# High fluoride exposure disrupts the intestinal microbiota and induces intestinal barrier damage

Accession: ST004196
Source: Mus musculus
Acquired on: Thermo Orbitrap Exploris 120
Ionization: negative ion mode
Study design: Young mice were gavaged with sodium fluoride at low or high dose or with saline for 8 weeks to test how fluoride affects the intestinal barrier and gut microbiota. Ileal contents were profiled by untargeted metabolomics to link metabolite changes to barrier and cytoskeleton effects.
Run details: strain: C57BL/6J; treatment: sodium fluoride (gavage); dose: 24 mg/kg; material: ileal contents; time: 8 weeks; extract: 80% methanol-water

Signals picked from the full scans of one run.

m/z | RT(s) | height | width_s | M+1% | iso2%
466.1654 | 409 | 1.8e6 | 2 | 34 | -
574.4515 | 409 | 1.7e6 | 3 | 25 | -
865.5010 | 409 | 1.7e6 | 4 | 62 | 28
355.3210 | 409 | 1.6e6 | 3 | - | -
728.6397 | 409 | 1.6e6 | 3 | 61 | -
573.4518 | 409 | 1.6e6 | 3 | - | -
642.3945 | 409 | 1.4e6 | 2 | 62 | -
439.3781 | 409 | 1.4e6 | 3 | 34 | -
602.4815 | 409 | 1.3e6 | 3 | - | -
602.4451 | 409 | 1.2e6 | 3 | - | -
479.3186 | 409 | 1.2e6 | 3 | - | -
559.4716 | 409 | 1.2e6 | 2 | 40 | -
433.2356 | 409 | 1.1e6 | 2 | - | -
214.8589 | 409 | 1.0e6 | 2 | - | -
628.5511 | 409 | 9.2e5 | 3 | 36 | -
271.2273 | 409 | 9.2e5 | 2 | - | -
554.4781 | 409 | 7.2e5 | 3 | - | -
566.4781 | 409 | 6.6e5 | 3 | - | -
381.3365 | 409 | 6.4e5 | 3 | - | -
555.2719 | 409 | 5.9e5 | 3 | - | -
817.5015 | 409 | 5.7e5 | 3 | - | -
413.3626 | 409 | 5.5e5 | 1 | - | -
218.8519 | 409 | 5.4e5 | 2 | - | -
181.0714 | 409 | 5.2e5 | 3 | - | -
835.6342 | 409 | 5.1e5 | 4 | - | -
698.5916 | 409 | 5.0e5 | 3 | - | -
485.3263 | 409 | 4.9e5 | 2 | - | -
94.7902 | 409 | 4.9e5 | 2 | - | -
195.9054 | 409 | 4.9e5 | 3 | - | -
863.6646 | 409 | 4.6e5 | 7 | - | -
382.1974 | 409 | 4.6e5 | 5 | - | -
453.2304 | 409 | 4.6e5 | 4 | - | -
861.6854 | 409 | 4.5e5 | 6 | - | -
327.0225 | 409 | 4.4e5 | 6 | - | -
774.5729 | 409 | 4.3e5 | 4 | - | -
656.5232 | 409 | 4.3e5 | 3 | - | -
887.6649 | 409 | 4.1e5 | 4 | - | -
408.1597 | 409 | 4.1e5 | 2 | - | -
466.2845 | 409 | 4.0e5 | 2 | - | -
555.4410 | 409 | 3.9e5 | 3 | - | -
390.8694 | 409 | 3.8e5 | 1 | - | -
608.5251 | 409 | 2.9e6 | 3 | 46 | 17
557.4566 | 409 | 2.8e6 | 4 | 44 | -
217.8535 | 409 | 2.4e6 | 2 | - | -
700.6081 | 409 | 2.3e6 | 3 | 50 | 16
452.2773 | 409 | 2.2e6 | 3 | 20 | -
194.9054 | 409 | 2.2e6 | 3 | - | -
399.3468 | 409 | 1.9e6 | 3 | 38 | -
473.2821 | 409 | 1.5e6 | 6 | 35 | -
616.4610 | 409 | 1.3e6 | 3 | 40 | -
477.3037 | 409 | 1.1e6 | 3 | 32 | -
479.0825 | 409 | 1.1e6 | 2 | - | -
479.3374 | 409 | 8.8e5 | 2 | - | -
727.6272 | 409 | 8.7e5 | 3 | - | -
630.4764 | 409 | 8.5e5 | 3 | 57 | -
736.5182 | 409 | 8.5e5 | 6 | 45 | 74
187.9414 | 409 | 7.8e5 | 2 | - | -
617.2072 | 409 | 7.7e5 | 4 | - | -
399.1334 | 409 | 7.2e5 | 3 | - | -
144.0412 | 409 | 6.5e5 | 3 | - | -
297.1525 | 409 | 6.4e5 | 3 | - | -
192.9285 | 409 | 6.4e5 | 5 | - | -
325.2377 | 409 | 6.3e5 | 3 | - | -
113.9260 | 409 | 6.2e5 | 8 | - | -
490.3562 | 409 | 6.1e5 | 3 | - | -
846.6661 | 409 | 5.0e5 | 7 | 61 | -
493.2985 | 409 | 4.8e5 | 6 | - | -
606.5089 | 409 | 4.6e5 | 3 | - | -
655.5125 | 409 | 4.4e5 | 3 | - | -
569.4778 | 409 | 3.9e5 | 5 | - | -
423.3258 | 409 | 3.7e5 | 3 | - | -
425.3622 | 409 | 3.6e5 | 1 | - | -
726.6240 | 409 | 1.1e6 | 3 | - | -
576.2023 | 409 | 1.1e6 | 3 | 40 | -
84.9385 | 409 | 9.2e5 | 8 | - | -
311.2011 | 409 | 7.4e5 | 3 | - | -
497.2926 | 409 | 7.2e5 | 4 | - | -
505.4251 | 409 | 7.2e5 | 3 | 28 | -
426.3002 | 409 | 5.9e5 | 3 | - | -
715.5129 | 409 | 5.8e5 | 4 | 65 | -
588.4334 | 409 | 5.6e5 | 4 | - | -
685.5400 | 409 | 4.8e5 | 2 | - | -
646.4262 | 409 | 4.8e5 | 3 | - | -
539.1438 | 409 | 4.4e5 | 4 | - | -
293.1756 | 409 | 3.9e5 | 4 | - | -
283.2637 | 409 | 3.6e5 | 2 | - | -
732.5650 | 409 | 3.6e5 | 4 | - | -
230.0526 | 409 | 1.5e6 | 4 | - | -
769.5006 | 409 | 7.3e5 | 3 | 51 | -
474.3614 | 409 | 5.7e5 | 3 | - | -
507.3123 | 409 | 5.3e5 | 3 | - | -
603.4847 | 409 | 4.8e5 | 4 | - | -
591.4100 | 409 | 4.3e5 | 1 | - | -
603.4494 | 409 | 4.2e5 | 3 | - | -
650.5343 | 409 | 3.6e5 | 4 | - | -
165.0189 | 410 | 1.9e6 | 5 | - | -
99.9257 | 410 | 1.6e6 | 8 | - | -
401.2896 | 410 | 1.3e6 | 1 | 23 | -
586.5042 | 410 | 1.2e6 | 8 | 37 | -
834.6292 | 410 | 9.6e5 | 7 | - | -
610.2782 | 410 | 7.1e5 | 4 | - | -
395.3155 | 410 | 5.5e5 | 3 | - | -
712.6084 | 410 | 5.3e5 | 3 | - | -
877.6806 | 410 | 5.1e5 | 6 | - | -
620.2006 | 410 | 4.9e5 | 4 | - | -
269.2118 | 410 | 4.3e5 | 3 | - | -
493.4619 | 410 | 4.2e5 | 3 | - | -
133.9234 | 410 | 4.2e5 | 10 | - | -
934.6793 | 410 | 4.1e5 | 4 | - | -
384.2202 | 410 | 3.9e5 | 2 | - | -
128.9282 | 410 | 2.3e6 | 8 | - | -
431.3159 | 410 | 2.1e6 | 2 | 31 | -
381.1936 | 410 | 1.9e6 | 5 | - | -
654.5088 | 410 | 7.1e5 | 4 | - | -
860.6822 | 410 | 6.7e5 | 7 | - | -
886.6611 | 410 | 6.3e5 | 4 | - | -
467.2811 | 410 | 6.2e5 | 5 | - | -
874.6986 | 410 | 4.9e5 | 9 | - | -
683.5316 | 410 | 4.6e5 | 4 | - | -
778.5256 | 410 | 4.4e5 | 6 | 62 | -
555.1344 | 410 | 3.6e5 | 2 | - | -
620.4806 | 411 | 1.1e6 | 3 | - | -
433.3316 | 411 | 7.3e5 | 3 | 34 | -
549.3417 | 411 | 3.8e5 | 3 | - | -
672.4502 | 411 | 2.0e6 | 5 | - | -
215.0324 | 411 | 6.8e5 | 3 | - | -
758.5412 | 411 | 4.7e5 | 5 | - | -
703.4417 | 411 | 3.7e5 | 3 | - | -
590.4914 | 411 | 3.2e6 | 4 | 44 | 32
724.4581 | 411 | 1.0e6 | 3 | 52 | -
650.4992 | 411 | 8.1e5 | 3 | 39 | -
680.4551 | 411 | 7.5e5 | 5 | 60 | -
690.5794 | 411 | 5.4e5 | 4 | - | -
511.3083 | 411 | 4.2e5 | 7 | - | -
716.5944 | 411 | 4.0e5 | 4 | - | -
469.2617 | 412 | 1.8e6 | 4 | 33 | -
427.1994 | 412 | 1.6e6 | 3 | 20 | -
132.8676 | 412 | 1.2e6 | 4 | - | -
598.4969 | 412 | 1.2e6 | 4 | - | -
673.4527 | 412 | 9.7e5 | 4 | 37 | -
134.8649 | 412 | 8.4e5 | 5 | - | -
541.4462 | 412 | 8.1e5 | 2 | 32 | -
405.3131 | 412 | 3.7e5 | 4 | - | -
365.2455 | 412 | 2.0e6 | 2 | 18 | 30
529.1195 | 412 | 1.6e6 | 3 | 46 | 12
100.9292 | 412 | 1.6e6 | 7 | - | -
576.4749 | 412 | 1.1e6 | 4 | 53 | 39
640.4695 | 412 | 6.6e5 | 3 | 46 | 23
297.2429 | 412 | 5.3e5 | 3 | - | -
604.5058 | 412 | 3.9e5 | 3 | - | -
718.6098 | 412 | 4.4e5 | 3 | - | -
617.5098 | 412 | 3.7e5 | 4 | - | -
658.4340 | 413 | 6.5e5 | 4 | 57 | -
654.4395 | 413 | 2.3e6 | 6 | 59 | 21
132.8999 | 413 | 1.6e6 | 31 | - | -
599.4998 | 413 | 1.2e6 | 4 | - | -
341.1417 | 413 | 8.8e5 | 2 | 21 | -
644.4809 | 413 | 5.2e5 | 3 | - | -
313.2743 | 413 | 5.2e5 | 2 | - | -
137.8916 | 413 | 1.2e6 | 32 | - | -
100.9074 | 413 | 4.4e5 | 2 | - | -
603.4928 | 413 | 3.7e5 | 2 | - | -
690.4162 | 414 | 4.1e5 | 6 | 65 | -
458.0926 | 414 | 3.6e5 | 2 | - | -
492.1072 | 414 | 5.0e5 | 3 | - | -
396.2238 | 414 | 1.2e6 | 3 | 21 | -
799.5387 | 414 | 5.7e5 | 3 | 64 | -
418.2437 | 414 | 4.5e5 | 3 | - | -
169.8336 | 414 | 4.1e5 | 4 | - | -
720.3748 | 414 | 4.0e5 | 2 | - | -
199.8045 | 415 | 1.1e6 | 8 | - | -
409.2435 | 415 | 5.5e5 | 3 | - | -
433.1530 | 415 | 2.6e6 | 3 | 34 | 14
197.8075 | 415 | 2.2e6 | 10 | - | -
195.8105 | 415 | 1.9e6 | 8 | - | -
423.2587 | 415 | 1.1e6 | 3 | 28 | -
373.1972 | 415 | 8.6e5 | 3 | - | -
94.8093 | 415 | 6.4e5 | 3 | - | -
667.4638 | 415 | 4.0e5 | 2 | - | -
703.5720 | 415 | 3.6e5 | 3 | - | -
421.2442 | 415 | 4.0e5 | 2 | - | -
565.2290 | 415 | 3.9e5 | 24 | - | -
201.8586 | 415 | 6.3e5 | 19 | - | -
672.4066 | 415 | 3.9e5 | 15 | - | -
155.8653 | 415 | 3.9e5 | 5 | - | -
689.5566 | 416 | 7.0e5 | 3 | - | -
299.2585 | 416 | 3.7e5 | 3 | - | -
236.8166 | 416 | 4.8e5 | 11 | - | -
153.8683 | 416 | 5.4e5 | 7 | - | -
367.2636 | 417 | 4.0e5 | 2 | - | -
244.8482 | 417 | 5.8e5 | 19 | - | -
102.9376 | 418 | 6.9e5 | 1 | - | -
100.9360 | 419 | 2.1e6 | 2 | - | -
100.9388 | 419 | 6.5e5 | 3 | - | -
144.9306 | 419 | 3.9e5 | 4 | - | -
356.3242 | 419 | 3.1e6 | 9 | - | -
234.8194 | 419 | 1.3e6 | 13 | - | -
567.4619 | 420 | 1.9e6 | 3 | 42 | 12
409.2042 | 420 | 1.1e6 | 5 | 34 | -
391.2973 | 420 | 4.6e5 | 6 | - | -
